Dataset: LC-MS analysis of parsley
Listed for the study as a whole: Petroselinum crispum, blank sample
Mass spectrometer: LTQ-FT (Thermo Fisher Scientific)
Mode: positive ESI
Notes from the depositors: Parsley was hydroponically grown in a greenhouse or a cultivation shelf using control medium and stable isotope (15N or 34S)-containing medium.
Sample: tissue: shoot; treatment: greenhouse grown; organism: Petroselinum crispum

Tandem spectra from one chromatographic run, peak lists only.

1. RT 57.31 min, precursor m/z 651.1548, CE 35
271.0664 Th, 100
520.0991 Th, 98
272.0541 Th, 93
519.0630 Th, 23
566.1985 Th, 10
434.0239 Th, 7
476.0984 Th, 6
565.5786 Th, 3
403.1591 Th, 3

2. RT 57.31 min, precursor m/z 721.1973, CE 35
271.0561 Th, 100
519.0709 Th, 31
473.3096 Th, 5

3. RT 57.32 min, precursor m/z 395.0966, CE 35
146.9467 Th, 100
291.1257 Th, 14
377.1596 Th, 12
231.0862 Th, 6
165.0073 Th, 5
119.0109 Th, 5

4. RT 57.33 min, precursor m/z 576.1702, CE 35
395.1917 Th, 100
394.4082 Th, 17
558.3106 Th, 13
255.1201 Th, 3
359.0229 Th, 3

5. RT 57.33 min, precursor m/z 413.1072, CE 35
395.1259 Th, 100
147.0862 Th, 14
377.3322 Th, 10
371.4417 Th, 6
386.3846 Th, 6
317.3920 Th, 5
395.9904 Th, 4
369.2115 Th, 4
289.2620 Th, 4
368.2309 Th, 3

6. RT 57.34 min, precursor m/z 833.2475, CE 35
519.1020 Th, 100
271.0812 Th, 73
433.0566 Th, 10
585.2921 Th, 6

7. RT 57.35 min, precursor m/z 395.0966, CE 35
147.0501 Th, 100
291.1245 Th, 13
377.1747 Th, 13
165.0387 Th, 5
230.9976 Th, 5
118.9389 Th, 5

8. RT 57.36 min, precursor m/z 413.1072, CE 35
395.2188 Th, 100
394.4385 Th, 87
243.2888 Th, 15
301.1061 Th, 12
278.1932 Th, 12
339.1751 Th, 11
350.3735 Th, 11
366.3357 Th, 11
292.2643 Th, 10
372.2988 Th, 9

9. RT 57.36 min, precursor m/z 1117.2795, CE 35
617.2660 Th, 100
954.1300 Th, 66
955.1558 Th, 39
1099.5095 Th, 32
449.7479 Th, 31
447.5336 Th, 26
715.3214 Th, 17
571.5677 Th, 15
725.1569 Th, 13
599.4967 Th, 13

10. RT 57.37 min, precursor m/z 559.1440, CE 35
542.3727 Th, 100
396.1741 Th, 23
541.2048 Th, 23
492.8407 Th, 20
515.1029 Th, 17
385.2164 Th, 16
323.3402 Th, 13
395.1820 Th, 13
485.2031 Th, 12
543.1752 Th, 12

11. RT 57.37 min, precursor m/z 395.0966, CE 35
146.9206 Th, 100
147.9265 Th, 62
378.1155 Th, 15
292.1461 Th, 14
291.0608 Th, 6
118.9929 Th, 5
377.1321 Th, 5
126.8825 Th, 4
164.9403 Th, 3

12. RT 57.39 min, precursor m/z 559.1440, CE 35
541.3711 Th, 100
542.3049 Th, 78
551.0439 Th, 67
469.1699 Th, 39
396.0770 Th, 31
426.4054 Th, 30
292.8513 Th, 24
381.1356 Th, 23
515.3593 Th, 20
542.9205 Th, 19

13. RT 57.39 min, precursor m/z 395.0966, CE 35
146.9314 Th, 100
147.8970 Th, 60
378.1090 Th, 17
292.1719 Th, 15
291.1053 Th, 7
118.9986 Th, 5
377.1796 Th, 5
120.0274 Th, 4
126.9090 Th, 4
232.0310 Th, 4

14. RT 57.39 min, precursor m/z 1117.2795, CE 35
617.2335 Th, 100
599.1045 Th, 39
1099.5731 Th, 12
585.4172 Th, 11
941.4336 Th, 11
779.1726 Th, 10
571.0359 Th, 8
449.1718 Th, 7
489.2175 Th, 7
778.2456 Th, 6

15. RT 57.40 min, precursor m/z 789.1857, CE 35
395.1252 Th, 100
753.1447 Th, 71
727.1481 Th, 43
771.0937 Th, 36
607.1428 Th, 31
425.0865 Th, 26
541.1737 Th, 24
685.2546 Th, 24
625.1816 Th, 21
231.0797 Th, 20

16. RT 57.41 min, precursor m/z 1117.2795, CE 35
617.2150 Th, 100
618.2218 Th, 26
1100.5156 Th, 25
600.3767 Th, 23
555.1641 Th, 22
419.3259 Th, 21
1085.4646 Th, 19
741.3901 Th, 11
942.6185 Th, 7

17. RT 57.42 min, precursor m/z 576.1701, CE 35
396.1088 Th, 100
395.0529 Th, 52
559.3838 Th, 30
495.4048 Th, 22
256.1760 Th, 11
301.0345 Th, 9
359.9661 Th, 7
558.2712 Th, 6
479.7305 Th, 6
545.3917 Th, 5

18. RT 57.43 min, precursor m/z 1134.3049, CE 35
632.1559 Th, 100
1090.3757 Th, 49
604.2465 Th, 41
573.7690 Th, 36
708.3958 Th, 29
953.6957 Th, 29

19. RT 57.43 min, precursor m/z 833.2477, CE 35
519.1132 Th, 100
271.0674 Th, 61
433.1024 Th, 7
585.1840 Th, 5

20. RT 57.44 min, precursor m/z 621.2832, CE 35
603.2394 Th, 100
474.2132 Th, 49
492.1853 Th, 46
585.2614 Th, 34
439.1924 Th, 29
221.0193 Th, 22
310.0634 Th, 16
270.0609 Th, 10
385.1862 Th, 10
217.0087 Th, 9

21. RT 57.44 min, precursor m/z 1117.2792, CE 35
618.1765 Th, 100
1100.3140 Th, 24
600.2323 Th, 21
658.2691 Th, 18
599.1452 Th, 17
1087.6406 Th, 11
617.2360 Th, 10
974.0927 Th, 9
665.9812 Th, 8
956.4370 Th, 8

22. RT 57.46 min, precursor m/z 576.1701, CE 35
396.0864 Th, 100
395.0341 Th, 75
559.3720 Th, 36
301.1300 Th, 17
371.3165 Th, 16
563.4668 Th, 15
359.2968 Th, 14
558.6873 Th, 14
505.8265 Th, 12
519.2398 Th, 12

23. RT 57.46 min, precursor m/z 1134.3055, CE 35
632.4757 Th, 100
631.3196 Th, 70
450.0257 Th, 24
613.1351 Th, 21

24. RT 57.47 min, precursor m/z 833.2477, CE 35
520.1417 Th, 100
271.0892 Th, 61
519.0831 Th, 61
272.1417 Th, 36
586.1498 Th, 7
434.0784 Th, 7
433.0823 Th, 6
816.1389 Th, 3

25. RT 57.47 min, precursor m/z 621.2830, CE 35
603.2371 Th, 100
492.1638 Th, 47
474.2114 Th, 41
585.2941 Th, 35
439.1815 Th, 25
221.0695 Th, 21
310.1475 Th, 16
270.1118 Th, 10
385.0910 Th, 8
217.0443 Th, 8

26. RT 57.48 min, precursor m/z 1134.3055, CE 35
1069.3149 Th, 100
793.5050 Th, 100
909.2202 Th, 64
897.3043 Th, 57

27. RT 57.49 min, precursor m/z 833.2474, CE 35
520.1612 Th, 100
519.1405 Th, 66
271.0817 Th, 63
272.1311 Th, 39
586.2945 Th, 8
434.1730 Th, 7
433.1010 Th, 5
816.2303 Th, 4
585.2103 Th, 4

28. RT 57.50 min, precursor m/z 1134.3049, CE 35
703.1685 Th, 100
973.1671 Th, 89
1103.2240 Th, 79
1001.0902 Th, 76
1013.8309 Th, 59
831.4062 Th, 50
971.3973 Th, 40
635.1084 Th, 37
809.3651 Th, 31

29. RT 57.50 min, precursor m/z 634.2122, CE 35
615.7404 Th, 100
616.4503 Th, 70
453.2820 Th, 47
602.0038 Th, 22
590.0936 Th, 16
270.7593 Th, 16
291.1052 Th, 12
569.2819 Th, 11
501.2178 Th, 9
415.9724 Th, 9

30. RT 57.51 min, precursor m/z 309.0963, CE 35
147.0034 Th, 100
291.0688 Th, 31
164.9248 Th, 16
213.0682 Th, 15
273.0929 Th, 6
137.0237 Th, 5
202.9448 Th, 3

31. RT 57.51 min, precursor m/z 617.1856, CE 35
599.2934 Th, 100
573.4557 Th, 58
581.4858 Th, 17
598.6578 Th, 12
557.1205 Th, 11
534.8717 Th, 10
572.8132 Th, 10
553.1544 Th, 9
314.9918 Th, 8
453.2316 Th, 7

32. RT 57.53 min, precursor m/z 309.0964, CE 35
147.0040 Th, 100
291.1785 Th, 26
164.9491 Th, 12
213.1171 Th, 10
203.0826 Th, 5
127.0100 Th, 5
263.1643 Th, 4
273.2124 Th, 3
216.9438 Th, 3

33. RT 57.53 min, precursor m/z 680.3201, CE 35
551.3333 Th, 100
533.2684 Th, 41
662.3139 Th, 27
605.3082 Th, 17
550.6244 Th, 12
387.2846 Th, 12
515.3130 Th, 8
587.3442 Th, 6
301.1488 Th, 6
302.0973 Th, 4

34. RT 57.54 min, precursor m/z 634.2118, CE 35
616.3387 Th, 100
452.9875 Th, 53
615.2701 Th, 19
270.7306 Th, 12
607.0410 Th, 12
589.4882 Th, 11
517.2868 Th, 10
291.1968 Th, 10
575.2455 Th, 10
585.4441 Th, 8

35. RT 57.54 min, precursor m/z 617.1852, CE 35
599.2209 Th, 100
573.3381 Th, 51
581.3629 Th, 20
555.1298 Th, 14
585.6611 Th, 11
527.4125 Th, 11
569.3490 Th, 11
435.1646 Th, 6
405.0732 Th, 5
544.9673 Th, 5

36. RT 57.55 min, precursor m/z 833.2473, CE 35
521.0938 Th, 100
520.0914 Th, 75
271.0510 Th, 65
272.0519 Th, 49
519.0874 Th, 47
273.0917 Th, 22
434.1435 Th, 7
587.1634 Th, 6
586.2476 Th, 4
435.1495 Th, 4

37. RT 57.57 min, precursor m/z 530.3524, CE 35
513.1187 Th, 100
173.0858 Th, 26
367.0442 Th, 22
512.2763 Th, 20
216.9114 Th, 17
234.8051 Th, 16
191.0729 Th, 12
322.8997 Th, 11
279.0781 Th, 10
176.8456 Th, 10

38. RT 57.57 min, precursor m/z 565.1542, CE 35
271.0316 Th, 100
433.1038 Th, 46
403.2123 Th, 4

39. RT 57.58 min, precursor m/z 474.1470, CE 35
292.9629 Th, 100
464.7296 Th, 82
248.9974 Th, 73
444.6612 Th, 67
455.7668 Th, 53
146.9595 Th, 42
339.2488 Th, 37
429.7022 Th, 36
310.3329 Th, 32
354.1144 Th, 30

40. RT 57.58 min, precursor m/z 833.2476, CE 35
521.1141 Th, 100
520.0899 Th, 74
271.0608 Th, 65
519.0781 Th, 54
272.1226 Th, 43
273.0957 Th, 26
587.2687 Th, 9
434.1483 Th, 8
433.0222 Th, 8
435.1245 Th, 6

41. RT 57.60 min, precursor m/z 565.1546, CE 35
271.0528 Th, 100
433.0071 Th, 41
403.1899 Th, 4

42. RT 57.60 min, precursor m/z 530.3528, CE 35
512.9761 Th, 100
173.0381 Th, 40
265.1712 Th, 17
177.1372 Th, 17
190.8212 Th, 10
221.1645 Th, 10
322.9450 Th, 9
278.9155 Th, 9
469.0341 Th, 9
455.0554 Th, 7

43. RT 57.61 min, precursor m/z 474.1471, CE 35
456.3211 Th, 100
293.1189 Th, 69
455.3337 Th, 66
248.8905 Th, 57
438.1783 Th, 55
454.0519 Th, 44
234.9326 Th, 36
439.9454 Th, 35
406.6815 Th, 34
268.1605 Th, 34

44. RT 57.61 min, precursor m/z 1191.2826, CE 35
519.1326 Th, 100
1027.0250 Th, 77
779.0388 Th, 33
942.9279 Th, 17
845.1272 Th, 13
1008.9773 Th, 10
597.1354 Th, 8
761.1157 Th, 8
881.3112 Th, 8
1105.0964 Th, 7

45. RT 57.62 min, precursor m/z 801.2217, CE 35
301.0971 Th, 100
286.0532 Th, 9

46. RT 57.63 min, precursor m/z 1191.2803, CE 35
519.2069 Th, 100
1027.0945 Th, 90
845.4130 Th, 10
667.3271 Th, 10
779.0277 Th, 10
881.1672 Th, 9
1009.1367 Th, 8
973.0111 Th, 8
761.0892 Th, 8
743.0303 Th, 8

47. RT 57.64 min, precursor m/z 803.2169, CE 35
301.1167 Th, 100
517.1666 Th, 90
302.1385 Th, 62
303.1026 Th, 47
337.1998 Th, 39
355.1053 Th, 31
287.0542 Th, 23
487.0224 Th, 19
785.0444 Th, 10
773.0083 Th, 10

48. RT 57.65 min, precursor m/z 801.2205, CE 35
301.0757 Th, 100
286.1372 Th, 11

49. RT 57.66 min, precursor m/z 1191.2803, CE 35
520.1782 Th, 100
1028.1586 Th, 94
519.3745 Th, 65
944.0051 Th, 51
1105.4976 Th, 46
1027.3552 Th, 44
780.2426 Th, 41
779.1608 Th, 34
760.8771 Th, 33
1148.6580 Th, 18

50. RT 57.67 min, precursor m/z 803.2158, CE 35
517.2017 Th, 100
301.0410 Th, 59
337.1889 Th, 42
302.1730 Th, 40
287.0219 Th, 34
355.1047 Th, 31
303.1721 Th, 16
487.1273 Th, 13
325.1677 Th, 9
305.1677 Th, 9

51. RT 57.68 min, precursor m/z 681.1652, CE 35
301.0794 Th, 100
549.0851 Th, 46
551.2241 Th, 23
302.1833 Th, 10
286.0155 Th, 9
533.2021 Th, 9
662.2336 Th, 6
463.1205 Th, 6
595.0403 Th, 6
552.2259 Th, 5

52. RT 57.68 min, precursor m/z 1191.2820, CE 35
519.1431 Th, 100
1028.1825 Th, 96
520.0739 Th, 42
943.9630 Th, 31
1009.9243 Th, 23
780.1205 Th, 20
1027.5291 Th, 18
828.2365 Th, 17
779.0824 Th, 14
628.5262 Th, 14

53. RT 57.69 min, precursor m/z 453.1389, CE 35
146.9864 Th, 100
291.0791 Th, 65
435.2584 Th, 35
271.2354 Th, 18
351.0719 Th, 13
391.3147 Th, 12
434.2086 Th, 9
288.9671 Th, 8
325.1932 Th, 7
339.0204 Th, 7

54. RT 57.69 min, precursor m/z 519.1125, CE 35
270.9731 Th, 100
433.0717 Th, 22
475.1585 Th, 4

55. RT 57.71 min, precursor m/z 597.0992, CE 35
433.0716 Th, 100
553.1351 Th, 66
389.0940 Th, 19
579.2980 Th, 18
511.1732 Th, 12
578.3279 Th, 8
303.2502 Th, 7
302.1476 Th, 7
301.1454 Th, 6
463.2767 Th, 4

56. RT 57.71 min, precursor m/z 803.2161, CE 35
518.2219 Th, 100
517.0851 Th, 70
337.1078 Th, 31
288.1064 Th, 27
302.0713 Th, 26
355.0560 Th, 26
356.0481 Th, 23
287.2032 Th, 22
338.1357 Th, 21
487.1634 Th, 20

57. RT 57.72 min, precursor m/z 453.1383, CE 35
146.9809 Th, 100
291.1195 Th, 74
435.0801 Th, 55
416.9742 Th, 14
391.1002 Th, 11
309.1015 Th, 10
271.1256 Th, 9
351.0691 Th, 9
364.1627 Th, 8
409.1033 Th, 7

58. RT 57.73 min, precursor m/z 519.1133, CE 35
271.0446 Th, 100
433.0831 Th, 22
475.0001 Th, 3
501.0845 Th, 3

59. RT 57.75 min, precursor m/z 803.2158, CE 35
518.2415 Th, 100
517.1022 Th, 70
337.1660 Th, 55
355.3062 Th, 45
356.1912 Th, 33
287.1203 Th, 28
301.1203 Th, 26
338.1049 Th, 23
488.1119 Th, 23
288.0052 Th, 20

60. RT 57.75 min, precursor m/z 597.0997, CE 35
433.1240 Th, 100
553.0476 Th, 58
389.0013 Th, 15
511.2368 Th, 14
579.2629 Th, 12
301.0804 Th, 10
578.2061 Th, 9
462.2537 Th, 9
302.1671 Th, 8
303.1779 Th, 8

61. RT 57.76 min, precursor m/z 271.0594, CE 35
152.9602 Th, 100
253.0635 Th, 56
229.1042 Th, 31
203.1346 Th, 20
252.1783 Th, 20
243.1142 Th, 15
224.9754 Th, 14
144.9181 Th, 12
118.9984 Th, 9
211.0450 Th, 7

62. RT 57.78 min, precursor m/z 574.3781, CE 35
557.0974 Th, 100
556.0853 Th, 36
309.1914 Th, 15
177.1772 Th, 11
172.9571 Th, 11
513.1383 Th, 10
191.0315 Th, 10
322.7979 Th, 10
539.0879 Th, 10
528.0700 Th, 9

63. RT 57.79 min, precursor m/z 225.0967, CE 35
207.0599 Th, 100
208.9728 Th, 55
183.9655 Th, 27
208.0945 Th, 18
178.9889 Th, 15
183.1395 Th, 14
197.1110 Th, 13
147.0560 Th, 12
189.1427 Th, 12
164.9737 Th, 9

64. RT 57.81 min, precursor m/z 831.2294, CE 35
519.0856 Th, 100
271.1496 Th, 71
300.9879 Th, 21
583.2471 Th, 9
813.0057 Th, 7
433.1561 Th, 7
313.2528 Th, 6
475.1833 Th, 4
745.0456 Th, 3

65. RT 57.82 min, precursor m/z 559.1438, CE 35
395.2064 Th, 100
477.8369 Th, 93
540.5693 Th, 80
542.1506 Th, 57
523.0769 Th, 49
541.2281 Th, 39
394.1162 Th, 37
339.0770 Th, 33
271.1659 Th, 31
255.0919 Th, 31

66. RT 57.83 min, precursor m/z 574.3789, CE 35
557.2525 Th, 100
556.5032 Th, 34
173.1349 Th, 33
234.8883 Th, 19
264.9995 Th, 15
221.0900 Th, 14
538.3939 Th, 12
217.1156 Th, 12
190.9058 Th, 12
367.3600 Th, 11

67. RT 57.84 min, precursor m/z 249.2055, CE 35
172.9554 Th, 100
231.1364 Th, 26
174.9500 Th, 12
116.9953 Th, 10
191.0873 Th, 7
193.0626 Th, 5
101.0557 Th, 5
202.9642 Th, 5
207.1384 Th, 4
221.1165 Th, 4

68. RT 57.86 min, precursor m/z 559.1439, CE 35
541.2860 Th, 100
478.0996 Th, 48
251.1758 Th, 32
540.3895 Th, 30
311.3249 Th, 28
395.3524 Th, 27
523.5164 Th, 25
508.7138 Th, 22
241.1230 Th, 19
477.0686 Th, 18

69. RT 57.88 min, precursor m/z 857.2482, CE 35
839.0555 Th, 100
271.0932 Th, 85
519.0848 Th, 57
591.0720 Th, 13
821.2401 Th, 13
573.1490 Th, 9
813.1674 Th, 7
803.2558 Th, 7
609.1055 Th, 6
367.1538 Th, 5

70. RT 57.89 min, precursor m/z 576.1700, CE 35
395.0541 Th, 100
558.2440 Th, 15
557.4244 Th, 6
358.9069 Th, 5

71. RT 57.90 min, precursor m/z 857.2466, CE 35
839.0653 Th, 100
271.0296 Th, 91
519.1793 Th, 56
591.1725 Th, 19
821.1646 Th, 15
573.0851 Th, 9
813.1124 Th, 9
609.1735 Th, 8
803.0483 Th, 6
313.1325 Th, 5

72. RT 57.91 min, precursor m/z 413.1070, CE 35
395.2947 Th, 100
394.4713 Th, 57
371.3823 Th, 34
355.2491 Th, 22
351.2802 Th, 20
339.2450 Th, 16
367.2288 Th, 12
385.8080 Th, 12
117.0569 Th, 11
253.0423 Th, 10

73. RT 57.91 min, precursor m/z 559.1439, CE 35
542.3035 Th, 100
478.4122 Th, 55
541.4479 Th, 46
532.2762 Th, 34
464.7858 Th, 30
473.9631 Th, 28
351.2520 Th, 23
396.2225 Th, 22
512.3273 Th, 20
280.2919 Th, 17

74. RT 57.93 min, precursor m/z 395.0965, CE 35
146.9691 Th, 100
377.1614 Th, 13
291.1634 Th, 12
118.9490 Th, 5
165.0112 Th, 5
231.0919 Th, 4

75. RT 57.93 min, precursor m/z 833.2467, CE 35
519.0585 Th, 100
271.0469 Th, 72
585.1650 Th, 9
433.1385 Th, 9

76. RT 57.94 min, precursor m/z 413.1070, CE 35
395.3073 Th, 100
371.6714 Th, 15
393.8865 Th, 13
353.4271 Th, 12
307.1887 Th, 11
325.2299 Th, 11
299.1316 Th, 10
251.1618 Th, 8
225.2458 Th, 8
377.6546 Th, 7

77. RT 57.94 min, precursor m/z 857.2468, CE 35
840.2187 Th, 100
271.0566 Th, 71
272.1242 Th, 32
520.1439 Th, 30
519.1490 Th, 26
839.6066 Th, 21
592.2355 Th, 17
822.0809 Th, 15
804.1140 Th, 7
814.2257 Th, 7

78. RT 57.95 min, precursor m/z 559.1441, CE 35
478.4451 Th, 100
542.1408 Th, 55
515.4554 Th, 27
541.1216 Th, 20
479.2770 Th, 18
528.4818 Th, 17
307.2061 Th, 15
398.3792 Th, 14
427.2308 Th, 13
492.1530 Th, 10

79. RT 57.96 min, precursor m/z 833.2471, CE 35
519.1459 Th, 100
271.0211 Th, 73
585.2992 Th, 8
433.0261 Th, 7

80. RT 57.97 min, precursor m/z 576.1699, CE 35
396.0703 Th, 100
395.0034 Th, 66
559.4083 Th, 64
558.4509 Th, 27
486.3450 Th, 8
496.3304 Th, 7
468.7132 Th, 6
540.9807 Th, 5
311.1622 Th, 5
415.2785 Th, 4

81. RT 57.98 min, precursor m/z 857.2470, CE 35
840.0605 Th, 100
271.0488 Th, 54
520.0634 Th, 31
272.1165 Th, 31
519.0515 Th, 20
592.2278 Th, 12
822.1508 Th, 10
574.1818 Th, 8
804.0441 Th, 6
814.0976 Th, 6

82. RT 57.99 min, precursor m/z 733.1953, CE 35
271.0059 Th, 100
272.0336 Th, 61
520.0885 Th, 37
519.0740 Th, 22
647.8583 Th, 10
476.1590 Th, 4
716.2041 Th, 4

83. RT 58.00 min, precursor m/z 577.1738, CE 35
396.1358 Th, 100
395.0351 Th, 81
559.2625 Th, 59
558.4861 Th, 19
360.4147 Th, 12
255.9813 Th, 11
560.1583 Th, 10
540.8220 Th, 9
496.2392 Th, 8
371.1033 Th, 7

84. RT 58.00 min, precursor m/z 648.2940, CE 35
519.2996 Th, 100
573.3817 Th, 28
501.2669 Th, 13
630.2272 Th, 12
373.2534 Th, 10
317.1882 Th, 6
444.0784 Th, 5
548.4021 Th, 5
375.0692 Th, 4
291.0989 Th, 4

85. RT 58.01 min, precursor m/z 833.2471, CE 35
520.1660 Th, 100
519.0920 Th, 77
271.0842 Th, 69
272.1270 Th, 49
586.3136 Th, 21
433.1213 Th, 8
585.2359 Th, 8
816.1060 Th, 5
434.1246 Th, 5
568.1992 Th, 4

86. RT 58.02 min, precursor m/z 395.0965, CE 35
147.0056 Th, 100
147.9981 Th, 87
378.2578 Th, 25
377.3224 Th, 16
292.1400 Th, 11
291.2479 Th, 7
118.9414 Th, 7
164.9696 Th, 5
231.9894 Th, 5
119.8695 Th, 4

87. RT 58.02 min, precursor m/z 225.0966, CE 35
207.0591 Th, 100
209.0863 Th, 53
165.0311 Th, 24
183.8723 Th, 21
208.0868 Th, 11
197.0394 Th, 10
189.0675 Th, 10
182.9865 Th, 9
179.0679 Th, 9
104.9319 Th, 9

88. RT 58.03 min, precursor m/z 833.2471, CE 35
519.0555 Th, 100
271.0633 Th, 85
433.1349 Th, 9
587.3289 Th, 7
521.1152 Th, 6
520.0264 Th, 6
817.1714 Th, 4

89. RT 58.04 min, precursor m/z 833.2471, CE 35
520.1840 Th, 100
271.0885 Th, 81
519.1494 Th, 65
272.1407 Th, 52
586.2219 Th, 23
816.0500 Th, 6
434.1354 Th, 5

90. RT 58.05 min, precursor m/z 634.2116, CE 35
616.3339 Th, 100
452.6522 Th, 80
615.4103 Th, 39
308.3044 Th, 31
589.2101 Th, 25
598.2261 Th, 17
602.2066 Th, 16
590.0612 Th, 15
543.4017 Th, 14
549.8702 Th, 13

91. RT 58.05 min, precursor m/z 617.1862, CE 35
599.2584 Th, 100
573.1939 Th, 33
581.2155 Th, 22
455.2582 Th, 11
556.7488 Th, 10
585.4646 Th, 10
287.2054 Th, 9
480.3596 Th, 8
551.5770 Th, 7
489.0972 Th, 7

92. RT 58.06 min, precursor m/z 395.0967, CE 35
146.9116 Th, 100
148.0317 Th, 92
378.2790 Th, 27
292.0752 Th, 17
377.1696 Th, 8
118.9684 Th, 4
120.0101 Th, 4
290.9752 Th, 4
231.9832 Th, 4
128.0663 Th, 3

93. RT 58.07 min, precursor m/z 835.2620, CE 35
519.1066 Th, 100
271.0400 Th, 87
433.0409 Th, 10
520.1208 Th, 6
521.1440 Th, 5
817.1564 Th, 5
587.3436 Th, 5
272.0953 Th, 4
475.1360 Th, 3

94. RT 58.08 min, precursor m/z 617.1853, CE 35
599.3939 Th, 100
573.1820 Th, 15
534.5425 Th, 14
585.1184 Th, 12
581.3195 Th, 8
290.9602 Th, 7
589.4568 Th, 6
301.1870 Th, 6
305.0698 Th, 5
583.3438 Th, 5

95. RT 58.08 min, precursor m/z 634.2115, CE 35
616.3094 Th, 100
453.0666 Th, 50
590.4434 Th, 28
308.3016 Th, 23
615.4125 Th, 21
452.4164 Th, 20
598.4829 Th, 20
602.2210 Th, 19
508.9209 Th, 17
270.8910 Th, 17

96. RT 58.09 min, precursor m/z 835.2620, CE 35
520.1137 Th, 100
271.0156 Th, 84
519.0483 Th, 59
272.1743 Th, 50
818.1508 Th, 9
588.2805 Th, 9
433.1306 Th, 7
434.1237 Th, 7
475.1760 Th, 4
587.1863 Th, 3

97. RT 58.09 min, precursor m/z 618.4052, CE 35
601.0723 Th, 100
600.2418 Th, 66
574.3430 Th, 33
586.2639 Th, 20
455.2432 Th, 17
190.9383 Th, 13
177.1260 Th, 12
498.4445 Th, 10
582.0953 Th, 10
542.6967 Th, 9

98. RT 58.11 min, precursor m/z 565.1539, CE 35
271.0107 Th, 100
433.0029 Th, 45
403.1846 Th, 4

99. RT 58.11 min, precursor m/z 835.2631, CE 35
520.2006 Th, 100
271.0194 Th, 77
519.0832 Th, 55
272.0868 Th, 46
434.0837 Th, 7
433.0789 Th, 7
588.2077 Th, 6
818.1358 Th, 4
587.2430 Th, 4

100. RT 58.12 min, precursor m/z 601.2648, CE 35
583.1960 Th, 100
565.1896 Th, 24
539.3948 Th, 22
448.2868 Th, 19
566.3434 Th, 12
540.2759 Th, 8
555.3026 Th, 6
557.2507 Th, 6
538.7633 Th, 5
511.3052 Th, 5
